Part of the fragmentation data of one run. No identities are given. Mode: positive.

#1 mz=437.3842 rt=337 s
121.0978,15
128.1476,14
139.0850,41
157.0963,236
158.0990,19
171.1100,13
200.1354,16
250.0954,12
256.2076,12
281.2856,13
294.2577,13
325.3204,71
326.3323,15
327.3245,11
350.3158,12
435.3195,50
435.3727,74
437.3853,999

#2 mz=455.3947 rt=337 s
110.0693,45
113.0690,80
130.0902,51
157.0985,139
161.0979,69
161.1296,50
168.1319,51
174.1241,101
207.0617,51
282.2392,64
282.2786,530
283.2833,84
421.2742,48
435.3635,52
439.3188,48
453.2992,71
453.8033,58
455.3960,999

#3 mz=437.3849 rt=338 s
113.0677,17
114.0560,23
127.0816,11
135.1169,10
139.0841,53
144.0770,13
157.0954,304
157.1546,10
158.1033,15
200.1381,11
203.1775,15
325.3195,26
354.2859,11
390.1665,14
421.3568,15
435.3117,26
435.3647,69
437.3846,999

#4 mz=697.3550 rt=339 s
151.0648,115
177.1133,115
227.2048,186
233.1363,131
351.1888,160
371.1600,999
372.1642,333
381.1492,122
488.3623,128
522.2658,112
523.3173,122
526.3063,125
536.9591,144
621.3512,128
621.4156,112
694.4337,160
695.3491,195
695.3964,211

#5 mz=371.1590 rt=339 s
91.0524,71
93.0633,96
93.0798,60
107.0836,93
172.9828,71
208.9539,82
213.0624,82
231.0641,98
239.1638,68
282.2775,112
304.1741,87
347.1947,90
348.2085,63
352.2498,106
353.3063,63
369.2691,128
369.3329,90
371.1632,999

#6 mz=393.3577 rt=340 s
97.0655,115
109.0982,90
113.0714,163
126.0937,77
154.0948,99
181.0583,77
197.0535,106
231.0353,77
279.2169,90
281.2982,359
282.2931,83
325.3200,83
349.0039,90
359.2763,99
379.3259,96
391.2406,131
391.3479,263
393.3579,999

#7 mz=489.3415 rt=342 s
222.9805,23
258.9902,36
277.0036,56
365.1384,24
366.1518,19
383.1595,66
401.1673,137
419.1777,262
420.1772,88
421.2112,24
424.1758,36
437.1877,59
442.1893,106
443.1970,49
455.3537,19
460.2130,50
487.3424,28
489.3394,999

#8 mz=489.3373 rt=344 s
133.0866,18
171.1045,19
264.9817,22
282.2894,20
365.1444,20
383.1558,28
384.1559,20
401.1641,225
419.1771,196
420.1775,48
424.1773,30
425.1935,19
437.1902,104
442.1873,72
444.2003,22
460.2082,34
487.3594,31
489.3389,999

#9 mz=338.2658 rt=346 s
89.0600,52
113.0695,60
119.0844,67
130.0951,57
155.0732,45
157.0908,45
167.0681,52
183.0306,80
229.0923,50
273.2335,55
275.1183,47
281.7659,47
304.3035,45
319.1340,72
319.1952,65
320.2787,67
321.2674,47
338.2690,999

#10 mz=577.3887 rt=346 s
133.0904,36
138.1436,26
177.1092,26
185.1426,26
189.1060,27
224.1342,26
261.1986,33
296.2333,33
319.2341,26
331.2505,27
371.1783,32
371.2433,26
537.2740,31
561.2760,38
574.3814,32
575.2852,46
575.3372,72
577.3922,999

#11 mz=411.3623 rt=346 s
114.0547,220
131.0794,314
132.0814,134
133.0983,190
147.1199,102
165.1700,111
212.1735,95
223.1771,88
251.1858,105
282.2807,999
319.1716,105
339.3062,92
371.1799,95
390.7356,92
391.2548,111
395.3275,537
409.1924,147
409.2449,124

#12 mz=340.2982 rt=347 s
85.0738,26
113.0722,143
123.1161,27
130.0932,99
151.1461,25
171.0793,24
172.1303,25
267.1429,24
280.2584,27
282.2792,999
283.2870,37
309.8667,27
323.3063,29
326.2581,60
326.3016,137
338.2091,34
338.2639,150
340.2990,166

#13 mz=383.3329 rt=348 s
118.0803,76
153.1006,54
158.1041,65
215.1405,70
249.1133,63
271.0883,57
282.2345,96
282.2781,999
283.2820,250
307.2576,57
343.1898,70
359.2300,135
360.2222,94
363.2670,133
367.3314,392
368.3350,94
381.3236,61
383.3340,213

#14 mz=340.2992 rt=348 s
85.1011,26
88.0729,51
113.0677,208
130.0987,103
141.1307,46
155.0794,31
175.0959,30
244.0699,34
269.2310,33
282.2775,999
282.3539,49
283.2737,45
304.8381,38
321.2517,33
321.2841,44
326.3049,81
338.2637,240
340.2978,265

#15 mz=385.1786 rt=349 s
85.0451,56
107.0842,51
156.0770,53
169.0119,49
239.2267,49
243.0004,73
244.0978,51
282.2796,999
283.2850,126
341.2151,58
342.2233,66
351.2483,49
359.2291,132
365.3124,88
367.3295,649
368.3421,115
383.3275,115
385.1780,333

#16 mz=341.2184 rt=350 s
91.0529,27
129.0382,16
130.0955,69
131.1028,32
139.1162,19
149.0411,15
181.1580,15
203.0105,16
229.1841,24
271.1327,18
282.2016,20
282.2777,999
283.2830,168
323.1961,19
324.2848,18
326.3026,74
339.2190,17
339.2973,178

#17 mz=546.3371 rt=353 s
89.0574,126
137.0989,70
155.0973,66
166.0573,61
166.0881,70
175.0956,69
227.1237,55
245.0680,79
282.2766,79
307.2610,244
308.2663,100
381.2122,61
527.3431,67
543.3345,230
543.3834,94
543.8298,114
544.3790,63
546.3351,999

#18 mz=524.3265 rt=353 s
89.0589,162
109.1021,85
130.0951,50
133.0851,106
155.1015,51
177.0981,62
184.0734,69
185.0769,62
277.1843,80
282.2759,127
307.2620,490
308.2711,148
504.3329,60
521.3369,204
521.8224,106
522.3073,56
522.3475,72
524.3259,999

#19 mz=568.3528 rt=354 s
89.0535,47
133.0836,79
144.0731,52
151.1479,47
167.1819,40
225.0992,49
243.1481,40
282.2786,41
289.1661,51
307.2641,231
308.2672,45
313.2666,35
486.7312,42
523.3947,51
565.3470,39
565.4476,42
566.3934,114
568.3505,999

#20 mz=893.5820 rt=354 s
133.0804,13
308.2657,12
325.3244,24
326.3266,13
550.3822,10
579.3516,10
595.3260,14
670.2678,10
709.4234,11
712.4168,11
722.8137,11
779.4832,17
780.4825,16
791.0024,13
889.6200,37
890.6451,22
891.5408,13
893.5807,999

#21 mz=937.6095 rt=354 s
159.1445,13
233.0714,15
248.1512,14
291.1926,16
308.2624,17
321.1777,12
325.3274,34
390.2505,11
415.1422,14
507.2945,13
599.1143,24
823.5063,16
825.5179,14
840.5770,14
933.6876,17
935.4200,16
935.6144,14
937.6049,999

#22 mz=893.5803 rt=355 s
156.0893,8
255.2377,8
277.1771,9
307.2695,11
325.3177,38
326.3235,12
585.3809,7
710.9456,10
779.4674,11
780.4749,11
889.4817,10
889.5563,18
889.6277,34
890.5550,14
890.6281,28
891.5077,12
891.6387,14
893.5812,999

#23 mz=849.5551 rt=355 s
83.0881,11
227.1265,11
249.1624,10
251.1853,10
265.2803,11
303.1395,11
307.2624,14
308.2609,22
325.3179,74
581.1088,11
665.4032,14
666.4045,16
666.9265,15
735.4562,19
736.4552,13
845.4716,15
847.4725,18
849.5565,999

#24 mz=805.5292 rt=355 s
166.0863,11
210.1196,11
308.2749,17
325.3197,54
326.3162,12
369.1183,12
379.1602,15
397.1859,14
398.1571,11
433.1880,21
433.2495,13
451.2032,13
691.4236,28
737.3707,11
789.5073,11
801.5510,14
802.4825,16
805.5272,999

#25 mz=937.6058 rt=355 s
220.1392,13
307.2610,20
308.2689,17
325.3207,37
519.3255,14
535.3035,12
595.3341,14
599.3467,13
639.3917,13
739.4944,13
753.4855,16
823.5071,20
933.5275,26
933.6622,44
934.6452,17
935.5355,13
935.6035,18
937.6066,999

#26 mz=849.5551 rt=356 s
106.0528,10
117.0907,8
227.1943,9
277.1950,8
308.2643,23
325.3185,71
326.3319,18
393.3221,10
419.2102,12
520.3300,11
527.3726,8
657.3771,8
735.4421,13
844.1727,8
845.5970,36
846.4795,11
846.6097,19
849.5553,999

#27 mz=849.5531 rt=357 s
185.1388,17
265.1600,19
275.1703,20
307.2634,45
325.3202,53
429.6641,17
495.8390,17
551.3137,23
666.4182,46
735.4682,25
829.4715,16
845.5374,21
845.6068,18
846.4704,20
846.5938,30
847.4510,19
847.5052,43
849.5543,999

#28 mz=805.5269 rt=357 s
308.2636,29
325.3213,63
379.2824,26
397.1733,46
415.1812,45
433.1964,53
435.3039,26
540.2407,21
622.8874,31
623.4062,22
691.4103,23
692.4307,25
738.3740,22
756.3920,25
801.4880,28
801.5591,46
803.5616,23
805.5286,999

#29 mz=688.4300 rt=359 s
89.0558,57
124.0820,39
133.0823,96
133.1019,44
177.1077,84
221.1352,46
232.1272,54
257.2560,46
265.1623,45
325.3192,70
360.7516,47
499.2998,40
509.8206,40
677.9562,47
685.4105,69
685.9543,146
686.4492,192
688.4267,999

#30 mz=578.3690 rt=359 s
85.0991,50
89.0624,50
99.1202,25
124.0791,35
133.0844,124
155.0989,33
166.0899,48
177.1121,105
199.1260,50
221.1375,47
243.1515,43
254.1469,28
257.2458,26
567.3713,62
575.3557,46
575.8799,79
576.3887,101
578.3640,999

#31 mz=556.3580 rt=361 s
85.0984,31
89.0615,74
102.0663,41
133.0855,152
155.0989,44
177.1139,51
188.1030,38
199.1216,103
221.1374,70
261.2060,40
545.3635,42
545.8644,43
553.3385,67
553.8513,44
554.3817,50
554.4343,38
554.6677,83
556.3508,999

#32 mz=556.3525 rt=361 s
85.1021,35
89.0568,82
97.0965,32
102.0673,34
133.0840,121
155.0992,72
166.0901,51
177.1136,101
188.1048,67
199.1253,64
221.1358,38
243.1541,36
545.3650,34
553.3423,99
553.8660,88
554.3762,48
554.6686,40
556.3520,999

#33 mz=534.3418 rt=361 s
89.0592,78
99.1147,35
124.0792,36
133.0849,155
155.0982,108
177.1123,92
199.1237,43
221.1366,69
225.0961,31
265.1634,42
378.3490,113
379.3487,34
523.8466,39
531.3315,68
531.3663,40
531.8289,62
532.3608,69
534.3373,999

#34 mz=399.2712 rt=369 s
135.0805,7
142.0960,7
160.1132,7
171.1048,5
200.0990,5
271.1519,7
282.2779,105
283.2709,21
352.3256,7
353.3249,9
397.2911,24
397.3482,26
399.2720,999

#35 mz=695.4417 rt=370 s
89.0591,77
99.1169,24
133.0867,71
166.0934,30
175.0959,16
177.1093,55
183.2068,18
199.1304,16
221.1368,43
243.1506,28
265.1610,37
333.1811,22
684.4400,30
684.9582,19
692.4318,36
692.9597,184
693.4708,573
695.4396,999

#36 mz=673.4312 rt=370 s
89.0587,67
99.1142,15
127.1464,17
133.0847,101
177.1105,96
178.1137,14
199.1299,34
221.1387,51
243.1532,26
265.1615,18
287.1819,16
397.2452,14
641.4272,14
662.4360,21
670.4117,55
670.9453,145
671.4507,179
673.4253,999

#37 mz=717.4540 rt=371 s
85.1003,24
89.0585,57
133.0839,84
144.0786,21
177.1126,73
199.1251,15
221.1365,50
243.1501,38
254.1399,18
265.1708,19
271.2571,18
323.2346,19
706.4548,26
706.9631,18
707.4649,25
714.9738,244
715.4811,125
717.4507,999

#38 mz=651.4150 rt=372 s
85.1001,20
89.0584,73
113.1326,16
133.0839,69
155.0982,16
177.1104,66
199.1249,39
221.1388,40
243.1540,32
265.1643,15
323.2387,15
640.4225,27
640.9178,15
641.4232,20
648.4023,36
648.9317,142
649.4446,253
651.4099,999

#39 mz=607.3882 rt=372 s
85.1002,16
89.0584,80
113.1317,16
133.0843,70
177.1131,90
188.1034,14
199.1260,35
221.1372,29
243.1485,29
265.1659,22
276.1504,16
309.1924,19
323.2345,16
596.8927,19
604.3710,55
604.8976,85
605.4163,258
607.3856,999

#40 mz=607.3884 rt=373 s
85.1002,21
89.0586,83
102.0664,12
133.0855,65
134.0898,17
155.0980,21
177.1122,82
199.1267,21
221.1384,49
243.1519,43
276.1518,12
596.3928,23
596.8979,29
604.0333,13
604.3800,42
604.9026,113
605.4177,182
607.3845,999

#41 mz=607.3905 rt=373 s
85.0999,17
89.0587,44
99.1168,12
113.1312,19
133.0849,79
155.0990,38
177.1104,80
199.1263,40
221.1375,56
243.1504,23
265.1643,19
574.3820,20
596.3973,29
596.8947,24
604.3717,54
604.9033,112
605.4167,178
607.3856,999

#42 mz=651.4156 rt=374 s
89.0587,69
113.1295,15
133.0842,74
146.0925,13
155.0989,19
177.1105,66
188.1024,15
199.1248,47
221.1369,40
232.1275,15
243.1505,30
265.1634,37
640.4173,24
640.9202,32
648.4026,53
648.9315,133
649.4431,181
651.4114,999

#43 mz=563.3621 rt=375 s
80.0560,19
85.0999,30
89.0587,88
113.1310,16
133.0855,115
155.1001,14
177.1109,82
199.1254,31
210.1156,13
221.1368,49
243.1538,14
461.2702,20
552.3691,31
552.8698,29
560.3496,86
560.8557,64
561.3934,104
563.3587,999

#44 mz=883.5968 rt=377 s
282.2806,7
393.3150,6
511.3407,5
879.6433,23
880.6205,9
881.5884,23
883.5966,999

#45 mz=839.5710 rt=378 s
133.0834,7
393.3136,5
835.6218,21
836.4534,5
836.5987,8
837.4860,6
837.5583,46
839.5709,999

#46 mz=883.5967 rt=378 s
177.1066,8
371.3265,9
372.3438,5
393.3085,5
879.6379,14
880.6497,9
881.5846,14
881.6501,6
883.5956,999

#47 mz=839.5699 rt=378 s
133.0846,7
393.3067,7
835.6121,22
836.6246,19
837.5547,28
839.5693,999

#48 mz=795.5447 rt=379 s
89.0570,8
133.0859,10
177.1110,6
407.3289,5
791.5889,9
792.5911,6
793.5273,31
795.5443,999

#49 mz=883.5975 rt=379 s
133.0835,8
879.6459,16
880.6415,11
881.5858,11
883.5966,999

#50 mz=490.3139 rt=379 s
89.0586,166
113.1342,24
133.0855,122
144.0745,32
155.1032,27
177.1109,127
188.1015,23
199.1210,28
221.1350,49
232.1316,36
265.1656,24
276.1584,21
487.3062,207
487.3605,546
487.8044,113
488.3066,43
488.3630,333
490.3115,999

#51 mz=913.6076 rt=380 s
909.6607,17
910.6509,7
913.6070,999

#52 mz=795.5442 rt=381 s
407.3211,9
737.4992,6
791.5952,10
792.5987,8
793.5269,12
795.5438,999

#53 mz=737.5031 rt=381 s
737.5021,999

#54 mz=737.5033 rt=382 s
734.5575,5
737.5028,999

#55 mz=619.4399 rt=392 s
540.0057,10
619.4393,999

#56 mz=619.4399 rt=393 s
540.0101,7
619.4394,999

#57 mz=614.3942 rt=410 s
89.0581,57
133.0844,78
177.1175,78
183.2139,29
199.1243,43
210.1226,41
221.1362,29
254.1508,28
330.7528,29
395.3730,29
408.2122,27
611.3069,31
611.3848,51
611.4229,33
611.4652,39
611.9156,162
612.4158,67
614.3919,999

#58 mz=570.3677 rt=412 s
85.0974,15
89.0521,10
89.0646,10
133.0854,45
155.0988,19
166.0944,11
177.1144,52
178.0589,14
197.2302,11
232.1231,18
254.1427,15
412.3686,12
559.3724,26
567.3619,27
567.4363,11
567.8865,40
568.3589,33
570.3663,999

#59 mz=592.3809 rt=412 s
133.0859,29
166.0894,16
188.1082,15
221.1306,17
241.2487,29
243.1517,24
282.2794,21
286.2121,20
315.3073,16
411.3593,33
412.3698,29
483.7834,18
581.3915,19
589.4288,477
589.9039,74
590.4319,248
590.6881,15
592.3798,999

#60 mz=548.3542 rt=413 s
89.0604,25
133.0846,26
155.0969,10
166.0883,10
177.1105,32
188.1049,14
210.1145,22
221.1397,13
232.1311,18
393.3469,30
419.2752,9
537.3610,18
537.8649,19
540.5112,9
545.4011,168
545.8783,25
546.4023,84
548.3533,999

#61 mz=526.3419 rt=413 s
85.1020,31
89.0579,63
133.0850,66
134.0892,19
166.0921,29
177.1112,65
188.0997,18
199.1237,22
310.3086,113
311.3138,26
371.3663,57
515.3422,26
515.8522,29
523.3290,27
523.8379,18
524.3677,18
524.4427,19
526.3393,999

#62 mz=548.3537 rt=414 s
89.0585,49
130.0951,18
133.0852,42
155.0997,16
166.0880,15
177.1119,53
210.1133,16
221.1387,27
298.1720,18
393.3405,15
439.2593,18
534.3219,14
537.3622,22
537.8690,28
545.4032,296
545.8488,37
546.3986,168
548.3535,999

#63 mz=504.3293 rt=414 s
87.0445,13
89.0609,37
133.0843,60
144.0781,19
177.1125,64
188.1021,11
210.1172,15
221.1362,12
276.1661,12
285.2764,11
330.2390,14
395.7248,16
501.3727,114
501.7739,11
501.8192,15
502.3173,28
502.3807,53
504.3269,999

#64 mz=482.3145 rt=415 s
85.0999,12
89.0587,46
133.0850,65
155.0999,12
166.0889,16
177.1119,49
188.1027,17
199.1217,12
210.1169,18
221.1392,19
232.1267,13
373.2129,22
471.3232,30
479.3050,31
479.3438,15
479.8118,26
480.3090,12
482.3139,999

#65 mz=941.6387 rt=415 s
89.0595,11
133.0855,6
465.3445,5
937.6866,24
938.5895,5
938.6910,10
941.6381,999

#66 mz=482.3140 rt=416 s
85.1013,11
89.0585,52
124.0791,10
133.0849,53
144.0771,15
155.0984,18
166.0903,19
177.1109,39
188.1019,29
210.1154,17
221.1357,17
373.2154,17
373.7148,11
471.3228,25
479.3063,51
479.8099,29
480.3142,15
482.3133,999

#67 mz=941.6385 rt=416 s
465.3410,5
937.6830,29
938.6829,13
941.6375,999

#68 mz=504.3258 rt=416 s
89.0592,62
133.0847,69
134.0867,13
155.0990,22
166.0923,20
177.1081,40
188.1031,17
232.1288,28
242.1563,15
243.1532,14
298.1797,11
395.2232,19
493.3346,33
493.8453,18
501.3773,188
501.8407,17
502.3751,105
504.3263,999

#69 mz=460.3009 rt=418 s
85.1028,17
89.0592,53
102.0704,15
133.0852,97
155.1012,29
177.1113,60
221.1405,13
254.1451,14
351.2083,25
362.2126,13
439.3614,13
440.3558,17
457.2984,35
457.3511,81
457.7921,42
458.3063,22
458.3591,45
460.3010,999

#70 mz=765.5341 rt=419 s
761.5834,7
765.5345,999

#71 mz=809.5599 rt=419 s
805.6106,11
809.5601,999

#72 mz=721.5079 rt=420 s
718.5578,6
721.5078,999

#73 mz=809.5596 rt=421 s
805.6020,9
809.5595,999

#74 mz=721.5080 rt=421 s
718.5582,7
721.5073,999
